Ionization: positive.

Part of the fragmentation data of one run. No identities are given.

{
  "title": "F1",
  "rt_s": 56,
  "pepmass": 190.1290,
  "peaks": {"118.0686": 100, "119.0754": 60, "91.0578": 53, "116.0619": 22, "144.0829": 20, "117.0656": 19, "103.0581": 16, "104.0594": 14, "77.0426": 13, "143.0746": 10, "92.0632": 9, "120.0835": 7, "115.0583": 7, "130.0710": 6, "90.0469": 6, "105.0725": 5, "89.0423": 5, "79.0580": 5, "128.0651": 5}
}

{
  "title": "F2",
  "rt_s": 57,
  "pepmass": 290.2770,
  "peaks": {"242.2542": 100, "243.2570": 14, "130.0683": 11, "118.0909": 8, "158.0611": 5}
}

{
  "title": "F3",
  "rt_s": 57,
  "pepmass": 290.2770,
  "peaks": {"88.0796": 100, "242.2548": 76, "118.0899": 15, "243.2568": 14, "130.0685": 9}
}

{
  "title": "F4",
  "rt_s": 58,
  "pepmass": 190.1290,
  "peaks": {"118.0688": 100, "119.0752": 77, "91.0585": 46, "116.0613": 28, "144.0830": 23, "103.0587": 17, "92.0600": 15, "143.0730": 14, "115.0581": 13, "104.0533": 12, "156.0873": 10, "105.0727": 8, "120.0820": 7, "77.0412": 7, "117.0628": 7, "130.0742": 6, "146.0621": 5, "158.1044": 4, "128.0668": 4}
}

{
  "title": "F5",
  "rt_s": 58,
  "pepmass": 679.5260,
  "peaks": {"679.5272": 100, "210.1563": 99, "209.1713": 78, "100.1157": 35, "182.1591": 31, "336.2377": 19, "661.5156": 17, "326.2878": 16, "452.3681": 16, "435.3434": 13, "226.1974": 13, "211.1577": 10, "436.3358": 10, "228.1666": 9, "552.4571": 9, "453.3589": 9, "337.2274": 8, "343.3156": 7, "227.1833": 6, "662.5158": 5, "309.2659": 5, "128.0768": 4, "139.0912": 4, "562.4099": 4}
}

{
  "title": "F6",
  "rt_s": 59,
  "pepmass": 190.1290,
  "peaks": {"118.0693": 100, "119.0753": 47, "91.0589": 33, "92.0621": 18, "116.0614": 15, "103.0574": 15, "117.0655": 14, "77.0426": 10, "144.0814": 9, "143.0776": 9, "104.0502": 8, "104.0616": 7, "93.0644": 6, "115.0588": 6}
}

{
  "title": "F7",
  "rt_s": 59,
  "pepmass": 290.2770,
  "peaks": {"88.0796": 100, "242.2550": 75, "243.2583": 12, "118.0908": 11, "130.0708": 8}
}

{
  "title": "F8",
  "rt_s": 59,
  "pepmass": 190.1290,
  "peaks": {"118.0691": 100, "119.0752": 82, "91.0570": 46, "116.0630": 33, "104.0573": 27, "117.0584": 25, "144.0829": 23, "115.0588": 21, "120.0843": 19, "103.0573": 13, "130.0712": 12, "77.0421": 12, "92.0645": 10, "105.0737": 9, "128.0583": 9, "145.0896": 9, "143.0757": 8, "89.0411": 7, "79.0550": 7, "90.0448": 6, "156.0874": 6, "117.0746": 5, "92.0517": 5, "93.0718": 5, "80.0732": 4}
}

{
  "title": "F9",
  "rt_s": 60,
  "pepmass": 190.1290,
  "peaks": {"118.0690": 100, "119.0758": 49, "91.0578": 34, "103.0574": 24, "116.0610": 22, "117.0629": 18, "104.0564": 17, "144.0810": 14, "77.0417": 12, "120.0784": 9, "143.0772": 8, "92.0603": 8, "156.0849": 7, "115.0584": 6, "128.0709": 5, "105.0722": 4}
}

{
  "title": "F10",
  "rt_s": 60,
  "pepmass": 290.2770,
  "peaks": {"88.0795": 100, "242.2545": 75, "118.0898": 14, "243.2576": 12, "130.0695": 6}
}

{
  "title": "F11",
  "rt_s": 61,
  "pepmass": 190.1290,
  "peaks": {"118.0690": 100, "119.0754": 55, "91.0579": 40, "116.0618": 15, "103.0586": 14, "104.0543": 10, "144.0838": 9, "92.0597": 9, "120.0829": 8, "117.0628": 7, "115.0606": 5, "105.0736": 5, "157.0936": 4, "143.0776": 4}
}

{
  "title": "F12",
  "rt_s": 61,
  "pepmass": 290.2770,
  "peaks": {"88.0796": 100, "242.2550": 71, "118.0903": 16, "243.2572": 13}
}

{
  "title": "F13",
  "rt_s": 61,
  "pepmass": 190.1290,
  "peaks": {"118.0699": 100, "119.0755": 55, "91.0580": 49, "116.0590": 19, "103.0594": 16, "77.0406": 12, "92.0615": 10, "104.0540": 9, "117.0653": 8, "105.0752": 7, "144.0810": 6, "151.0578": 5, "89.0420": 5, "120.0812": 4, "115.0591": 4, "104.0653": 4}
}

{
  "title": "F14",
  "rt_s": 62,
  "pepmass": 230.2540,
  "peaks": {"125.0769": 100, "130.0715": 91, "115.0595": 57, "156.0855": 52, "117.0606": 48, "70.0672": 39, "181.1056": 38, "143.0777": 33, "132.0856": 31, "153.0841": 29, "168.0830": 28, "158.0883": 28, "154.0716": 23, "181.0936": 23, "119.0728": 23, "144.0859": 22, "212.2455": 21, "81.0462": 20, "132.0494": 19, "230.2560": 19, "122.0587": 18, "172.1019": 18, "177.1391": 17, "71.0925": 17, "185.0860": 16, "217.1310": 15, "77.0433": 15, "114.1183": 15}
}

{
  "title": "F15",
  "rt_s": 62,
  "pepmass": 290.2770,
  "peaks": {"88.0797": 100, "242.2552": 65, "118.0901": 12, "243.2580": 11, "130.0705": 5, "89.0827": 4}
}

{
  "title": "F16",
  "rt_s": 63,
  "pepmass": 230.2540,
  "peaks": {"125.0750": 100, "91.0584": 46, "130.0688": 40, "181.1047": 33, "103.0593": 31, "115.0563": 29, "157.0784": 29, "128.0616": 20, "100.0765": 20, "144.0825": 19, "105.0691": 17, "170.1026": 17, "143.0756": 17, "96.0795": 16, "118.0628": 16, "120.0826": 15, "140.0537": 14, "154.1085": 14, "95.0918": 13, "80.0563": 12, "205.0838": 11, "126.0804": 11, "180.0928": 10, "182.1074": 10, "141.0800": 10, "212.2431": 10, "111.1230": 10, "158.0977": 10}
}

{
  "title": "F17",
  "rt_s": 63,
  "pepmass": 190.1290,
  "peaks": {"118.0690": 100, "119.0755": 73, "91.0583": 54, "116.0585": 18, "103.0576": 17, "104.0543": 15, "120.0813": 14, "115.0593": 14, "117.0631": 14, "144.0843": 12, "92.0607": 12, "77.0428": 11, "105.0738": 7, "156.0865": 6, "130.0696": 6, "151.0608": 5}
}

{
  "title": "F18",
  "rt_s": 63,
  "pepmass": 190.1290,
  "peaks": {"118.0689": 100, "91.0577": 48, "119.0780": 32, "116.0566": 16, "144.0820": 13, "104.0551": 12, "89.0449": 9, "117.0647": 9, "103.0595": 8, "119.0685": 8, "77.0421": 8, "156.0869": 6, "120.0807": 5, "90.0480": 5, "115.0580": 4, "130.0726": 4, "145.0925": 4, "105.0713": 4}
}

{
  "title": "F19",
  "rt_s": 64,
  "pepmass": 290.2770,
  "peaks": {"88.0795": 100, "242.2544": 71, "118.0903": 13, "243.2587": 12, "130.0695": 6}
}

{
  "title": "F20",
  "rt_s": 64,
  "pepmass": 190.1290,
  "peaks": {"118.0694": 100, "119.0758": 46, "91.0580": 34, "120.0825": 16, "116.0606": 15, "103.0569": 15, "92.0609": 14, "144.0844": 14, "117.0612": 11, "105.0748": 10, "115.0583": 7, "104.0635": 7, "105.0638": 5, "165.0727": 5, "157.0880": 4}
}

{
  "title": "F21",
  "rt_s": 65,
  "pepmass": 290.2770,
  "peaks": {"88.0795": 100, "242.2546": 69, "118.0910": 15, "243.2588": 8}
}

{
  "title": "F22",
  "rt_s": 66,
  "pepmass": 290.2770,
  "peaks": {"88.0797": 100, "242.2557": 66, "118.0905": 12, "243.2586": 12, "89.0836": 4}
}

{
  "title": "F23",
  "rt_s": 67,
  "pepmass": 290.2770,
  "peaks": {"88.0795": 100, "242.2549": 67, "118.0908": 12, "243.2574": 10, "74.0627": 5}
}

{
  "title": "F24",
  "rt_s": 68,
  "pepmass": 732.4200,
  "peaks": {"115.0904": 100, "136.0805": 100, "226.1256": 68, "102.0589": 37, "84.0480": 31, "70.0692": 30, "247.1166": 16, "249.1679": 14, "389.1920": 13, "86.1001": 13, "141.1070": 12, "198.1305": 11, "231.1040": 11, "91.0582": 10, "101.0743": 9, "169.1022": 9, "620.3192": 8, "254.2554": 8, "119.0546": 8, "344.1686": 8, "203.1067": 7, "246.1280": 7, "302.1417": 7, "137.0847": 6, "260.1439": 6, "227.1283": 6, "523.2691": 6, "297.1650": 6}
}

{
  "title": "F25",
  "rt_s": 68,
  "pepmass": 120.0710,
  "peaks": {"77.0421": 100, "91.0578": 43, "103.0584": 37, "78.0445": 9, "118.0696": 8, "92.0611": 7, "93.0607": 6, "104.0597": 5}
}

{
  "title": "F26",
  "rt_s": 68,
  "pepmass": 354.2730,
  "peaks": {"74.0634": 100, "120.0705": 96, "95.0902": 64, "102.0593": 63, "81.0739": 52, "109.1064": 39, "91.0583": 31, "79.0590": 30, "105.0735": 28, "93.0754": 27, "106.0538": 23, "107.0897": 19, "103.0599": 19, "131.0899": 19, "77.0418": 18, "121.1048": 17, "121.0701": 16, "88.0427": 14, "84.0489": 13, "56.0533": 13, "146.0636": 11, "123.1213": 10, "222.1203": 9, "147.1194": 8, "119.0926": 8, "135.1201": 8, "159.0887": 8, "118.0674": 8}
}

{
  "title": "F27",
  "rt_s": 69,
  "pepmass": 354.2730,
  "peaks": {"74.0642": 100, "102.0582": 89, "120.0709": 68, "95.0902": 66, "81.0735": 65, "106.0547": 65, "93.0737": 46, "109.1055": 41, "91.0596": 39, "107.0912": 34, "105.0740": 29, "79.0587": 23, "103.0602": 22, "84.0477": 18, "77.0421": 14, "67.0585": 13, "88.0432": 12, "159.0869": 12, "96.0864": 11, "123.0965": 10, "121.0725": 10, "129.0679": 10, "146.0652": 9, "147.1206": 9, "118.0659": 9, "135.1224": 9, "131.0892": 9, "226.0357": 8}
}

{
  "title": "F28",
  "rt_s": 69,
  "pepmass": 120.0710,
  "peaks": {"77.0427": 100, "103.0585": 47, "91.0586": 41, "102.0487": 8, "78.0441": 8, "118.0699": 8, "104.0619": 5, "65.0431": 5}
}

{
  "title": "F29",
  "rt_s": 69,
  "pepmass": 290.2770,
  "peaks": {"88.0799": 100, "242.2549": 68, "130.0709": 30, "158.0638": 21, "91.0576": 19, "119.0771": 17, "243.2565": 14, "132.0479": 13, "118.0700": 13, "146.1001": 11, "118.0887": 10, "131.0603": 9, "146.0719": 8, "103.0554": 8, "105.0745": 8, "132.0837": 8, "131.0765": 7, "144.0517": 6, "155.0766": 6, "128.0661": 5, "159.0724": 5, "89.0846": 5, "115.0597": 5, "120.0773": 5, "117.0619": 5, "182.1080": 4, "121.0657": 4, "122.0821": 4}
}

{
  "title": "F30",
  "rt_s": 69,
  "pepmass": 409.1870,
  "peaks": {"245.1357": 100, "97.0802": 47, "123.0482": 22, "103.0578": 16, "119.0533": 14, "409.1860": 14, "246.1406": 14, "95.0538": 10, "131.0541": 8, "147.0500": 8, "107.0530": 7, "91.0580": 7}
}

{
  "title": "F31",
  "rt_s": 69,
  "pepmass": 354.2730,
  "peaks": {"74.0638": 100, "95.0893": 93, "102.0595": 87, "120.0700": 76, "81.0742": 64, "106.0547": 52, "109.1057": 49, "91.0577": 44, "93.0733": 43, "79.0586": 31, "105.0723": 26, "117.0728": 25, "159.0855": 24, "103.0553": 18, "107.0896": 17, "121.0723": 16, "67.0581": 15, "131.0878": 15, "121.1072": 14, "119.0882": 14, "133.1065": 14, "193.1337": 12, "84.0503": 11, "135.1217": 11, "141.0725": 10, "88.0430": 9, "223.1381": 8, "194.1032": 7}
}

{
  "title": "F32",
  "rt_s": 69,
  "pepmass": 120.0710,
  "peaks": {"77.0423": 100, "91.0580": 35, "103.0586": 30, "118.0698": 7, "104.0605": 6, "106.0701": 5, "80.0557": 4}
}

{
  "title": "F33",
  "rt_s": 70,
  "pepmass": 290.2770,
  "peaks": {"88.0796": 100, "242.2556": 65, "130.0697": 34, "158.0631": 20, "91.0571": 18, "118.0895": 18, "132.0493": 17, "119.0759": 15, "243.2556": 15, "103.0574": 12, "146.1015": 11, "146.0701": 10, "290.2791": 9, "167.0621": 9, "161.0986": 9, "190.1300": 8, "117.0608": 7, "156.0897": 7, "77.0424": 7, "121.0715": 7, "121.0609": 6, "133.1102": 6, "131.0532": 5, "120.0838": 5, "185.0819": 5, "128.0517": 5, "143.0764": 4, "105.0730": 4}
}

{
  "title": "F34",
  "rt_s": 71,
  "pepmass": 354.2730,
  "peaks": {"102.0579": 100, "120.0706": 95, "95.0889": 84, "74.0639": 69, "93.0737": 54, "79.0595": 52, "81.0745": 45, "109.1054": 37, "91.0588": 34, "106.0544": 29, "121.0716": 24, "159.0837": 22, "105.0734": 21, "107.0920": 20, "77.0445": 18, "131.0907": 16, "97.0702": 16, "194.1033": 15, "133.1078": 15, "103.0600": 15, "121.1062": 13, "130.0766": 12, "135.1256": 12, "119.0906": 11, "131.0530": 11, "336.2668": 10, "84.0517": 10, "167.1193": 10}
}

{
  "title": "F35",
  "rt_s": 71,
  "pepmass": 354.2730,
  "peaks": {"74.0633": 100, "95.0882": 94, "120.0706": 83, "102.0597": 81, "93.0725": 48, "81.0739": 47, "91.0575": 35, "106.0539": 35, "79.0586": 23, "105.0752": 20, "77.0431": 19, "107.0888": 18, "159.0891": 18, "119.0892": 18, "109.1053": 18, "133.1050": 17, "103.0581": 14, "135.1217": 14, "121.0737": 14, "153.1430": 12, "84.0500": 12, "131.0900": 11, "88.0420": 11, "118.0696": 10, "123.1206": 10, "70.0703": 9, "67.0588": 9, "117.0745": 9}
}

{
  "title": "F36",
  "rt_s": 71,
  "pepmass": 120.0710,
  "peaks": {"77.0423": 100, "103.0570": 57, "91.0575": 44, "104.0630": 16, "102.0479": 12, "78.0469": 12, "118.0686": 7, "117.0630": 4, "92.0595": 4}
}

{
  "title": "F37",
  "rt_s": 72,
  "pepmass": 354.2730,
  "peaks": {"120.0702": 100, "74.0639": 89, "102.0591": 82, "95.0909": 72, "91.0586": 50, "81.0744": 41, "93.0740": 37, "79.0582": 29, "109.1057": 28, "105.0738": 28, "67.0578": 22, "106.0535": 20, "84.0484": 18, "88.0424": 18, "107.0905": 17, "121.0716": 16, "131.0904": 15, "119.0912": 15, "77.0434": 12, "159.0849": 12, "121.1071": 10, "161.1348": 9, "97.1050": 9, "123.1204": 8, "103.0611": 7, "176.1527": 6, "133.1071": 6, "159.1200": 6}
}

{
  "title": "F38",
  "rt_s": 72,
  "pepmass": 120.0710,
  "peaks": {"77.0419": 100, "103.0591": 39, "91.0585": 32, "78.0456": 7, "92.0592": 6, "118.0690": 4}
}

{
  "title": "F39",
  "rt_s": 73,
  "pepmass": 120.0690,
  "peaks": {"77.0429": 100, "103.0583": 50, "91.0585": 44, "118.0677": 12, "92.0586": 10, "78.0458": 8, "102.0512": 7}
}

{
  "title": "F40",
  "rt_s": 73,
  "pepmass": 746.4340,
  "peaks": {"136.0810": 100, "115.0909": 97, "226.1263": 89, "102.0587": 42, "70.0688": 41, "84.0484": 40, "249.1684": 25, "254.2536": 21, "247.1176": 21, "86.1012": 19, "231.1068": 18, "620.3214": 17, "198.1304": 15, "203.1085": 15, "389.1926": 15, "169.1396": 14, "181.1024": 13, "129.1065": 12, "227.1271": 12, "91.0574": 9, "523.2731": 8, "246.1314": 8, "202.0902": 8, "384.2843": 8, "250.1712": 8, "101.0748": 7, "412.2366": 7, "213.0921": 7}
}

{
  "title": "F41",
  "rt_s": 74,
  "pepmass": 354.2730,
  "peaks": {"102.0593": 100, "95.0896": 93, "74.0638": 84, "120.0711": 70, "91.0590": 66, "93.0741": 56, "81.0729": 46, "105.0720": 46, "79.0584": 36, "131.0911": 28, "133.1060": 26, "159.0864": 26, "106.0539": 25, "84.0449": 24, "77.0415": 23, "109.1063": 20, "103.0603": 18, "121.1043": 18, "107.0918": 17, "82.0761": 15, "290.2564": 15, "67.0576": 14, "116.0628": 13, "144.0645": 13, "118.0686": 13, "125.1030": 12, "119.0523": 12, "121.0745": 12}
}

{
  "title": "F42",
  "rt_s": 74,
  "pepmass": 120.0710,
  "peaks": {"77.0425": 100, "103.0584": 74, "91.0577": 72, "78.0471": 22, "118.0696": 11, "102.0506": 11, "65.0438": 7, "77.0819": 5, "104.0580": 4, "92.0626": 4, "105.0630": 4}
}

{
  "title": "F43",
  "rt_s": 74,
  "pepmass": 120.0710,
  "peaks": {"77.0426": 100, "103.0583": 50, "91.0578": 41, "104.0583": 7, "102.0523": 7, "118.1037": 6, "78.0472": 5, "92.0643": 5, "118.0709": 5}
}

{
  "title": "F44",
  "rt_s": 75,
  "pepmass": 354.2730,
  "peaks": {"74.0635": 100, "102.0589": 94, "120.0699": 68, "95.0899": 67, "91.0583": 49, "93.0738": 42, "81.0744": 40, "105.0753": 23, "135.1213": 21, "79.0576": 21, "106.0535": 21, "77.0428": 20, "84.0491": 18, "103.0592": 17, "159.0861": 17, "119.0907": 14, "147.1221": 13, "121.1070": 12, "133.0376": 12, "96.0939": 11, "170.1006": 11, "67.0589": 11, "107.0893": 11, "109.1042": 10, "137.1054": 10, "161.1394": 10, "131.0915": 8, "143.0806": 8}
}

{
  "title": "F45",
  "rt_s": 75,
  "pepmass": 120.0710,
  "peaks": {"77.0420": 100, "103.0582": 56, "91.0594": 34, "89.0400": 8, "78.0444": 4}
}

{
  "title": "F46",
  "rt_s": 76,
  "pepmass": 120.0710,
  "peaks": {"77.0420": 100, "103.0583": 35, "91.0591": 28, "78.0457": 19, "93.0629": 7, "118.0673": 7, "65.0402": 4, "102.8534": 4}
}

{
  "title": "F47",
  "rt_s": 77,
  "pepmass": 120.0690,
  "peaks": {"77.0426": 100, "91.0583": 52, "103.0596": 12, "78.0474": 10, "118.0679": 9, "102.0497": 6, "92.0631": 5, "104.0615": 4}
}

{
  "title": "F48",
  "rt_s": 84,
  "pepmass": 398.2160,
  "peaks": {"211.1510": 100, "146.0649": 40, "118.0695": 32, "97.0802": 28, "212.1539": 11, "144.0854": 9, "188.0761": 7}
}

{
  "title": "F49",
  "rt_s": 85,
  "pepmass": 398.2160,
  "peaks": {"211.1506": 100, "146.0650": 42, "97.0796": 28, "118.0694": 28, "212.1534": 11, "144.0856": 10, "188.0765": 6, "143.0778": 5}
}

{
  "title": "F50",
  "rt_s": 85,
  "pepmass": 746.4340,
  "peaks": {"115.0902": 100, "136.0804": 97, "226.1254": 64, "102.0589": 33, "70.0692": 32, "84.0480": 31, "249.1667": 24, "86.0997": 22, "268.2698": 21, "247.1162": 18, "198.1297": 14, "246.1316": 13, "231.1057": 13, "620.3210": 12, "203.1094": 12, "202.0918": 12, "389.1906": 11, "412.2336": 10, "227.1270": 10, "155.1221": 9, "119.0530": 9, "523.2647": 9, "110.0994": 9, "101.0757": 8, "675.4502": 8, "344.1639": 8, "116.0937": 8, "181.1039": 7}
}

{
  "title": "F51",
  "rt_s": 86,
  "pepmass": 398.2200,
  "peaks": {"211.1510": 100, "146.0649": 37, "118.0696": 28, "97.0797": 26, "212.1517": 10, "144.0852": 9, "188.0777": 6}
}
